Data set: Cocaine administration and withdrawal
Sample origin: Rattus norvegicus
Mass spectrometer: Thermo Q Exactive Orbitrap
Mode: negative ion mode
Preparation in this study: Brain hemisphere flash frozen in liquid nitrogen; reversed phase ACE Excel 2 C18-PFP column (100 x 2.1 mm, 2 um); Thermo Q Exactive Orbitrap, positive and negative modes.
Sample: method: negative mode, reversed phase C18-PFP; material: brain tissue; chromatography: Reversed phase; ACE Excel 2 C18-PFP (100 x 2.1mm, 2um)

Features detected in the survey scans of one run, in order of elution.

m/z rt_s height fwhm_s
279.2 11 5.2e3 3
291.1 32 7.1e3 3
380.0 33 1.1e4 3
339.0 33 1.0e4 3
340.0 33 2.0e4 2
298.0 33 3.4e4 2
304.0 33 3.0e4 2
205.1 33 2.9e4 2
418.9 33 9.8e3 2
127.0 33 8.9e3 3
191.0 33 8.9e3 2
167.0 33 7.3e3 2
144.2 33 5.8e3 2
381.1 33 5.6e3 3
289.1 34 3.1e4 5
185.0 34 1.4e4 3
579.0 34 1.4e4 3
275.0 34 8.9e3 3
402.1 34 7.6e3 2
331.0 34 6.4e3 3
129.0 35 4.6e4 2
153.0 35 2.1e4 2
460.4 35 6.1e3 3
187.1 35 6.0e3 2
282.1 36 4.3e4 5
177.0 36 3.5e4 2
115.0 36 3.3e4 3
99.0 36 3.2e4 2
161.1 36 2.3e4 3
372.1 36 2.2e4 2
454.2 36 2.2e4 2
387.0 36 2.2e4 3
560.0 36 2.0e4 2
600.9 36 1.7e4 1
103.1 36 1.5e4 4
461.1 36 1.4e4 2
327.0 36 1.4e4 1
488.9 36 1.3e4 2
251.1 36 7.5e3 2
424.8 36 6.9e3 2
374.1 36 5.5e3 2
629.6 36 3.9e4 1
317.0 36 2.9e4 2
569.6 36 2.1e4 2
488.3 36 2.0e4 1
380.1 36 1.4e4 2
261.1 36 1.3e4 4
199.1 36 1.2e4 3
130.1 36 9.7e3 3
906.5 36 9.0e3 1
551.9 36 5.4e3 2
336.0 36 5.5e4 2
504.9 36 4.2e4 1
312.1 36 4.0e4 2
87.0 36 3.7e4 2
433.7 36 3.5e4 1
377.9 36 3.4e4 3
232.1 36 3.0e4 3
746.8 36 2.8e4 3
648.7 36 2.6e4 2
813.7 36 2.5e4 2
856.0 36 2.2e4 2
929.9 36 1.9e4 2
714.5 36 1.7e4 2
812.8 36 1.5e4 2
507.1 36 1.5e4 2
717.0 36 1.4e4 2
997.9 36 1.1e4 3
594.7 36 8.7e3 2
85.1 36 8.7e3 3
833.9 36 7.2e3 2
791.7 36 6.0e3 3
800.9 37 5.2e4 2
660.0 37 5.1e4 2
702.8 37 4.8e4 2
567.8 37 4.3e4 2
842.9 37 4.2e4 2
660.9 37 4.1e4 2
843.9 37 3.9e4 2
476.0 37 3.7e4 2
617.8 37 3.4e4 1
758.8 37 3.3e4 2
495.0 37 3.3e4 3
476.9 37 3.0e4 1
938.6 37 2.7e4 3
430.0 37 2.6e4 1
616.8 37 2.4e4 2
378.9 37 2.4e4 2
592.9 37 2.4e4 2
702.0 37 2.3e4 3
874.8 37 1.7e4 2
820.7 37 1.5e4 1
886.7 37 1.4e4 2
483.0 37 1.4e4 2
856.7 37 1.4e4 1
929.3 37 1.4e4 3
848.0 37 9.7e3 2
926.8 37 9.7e3 3
878.7 37 7.7e3 1
846.8 37 7.7e3 3
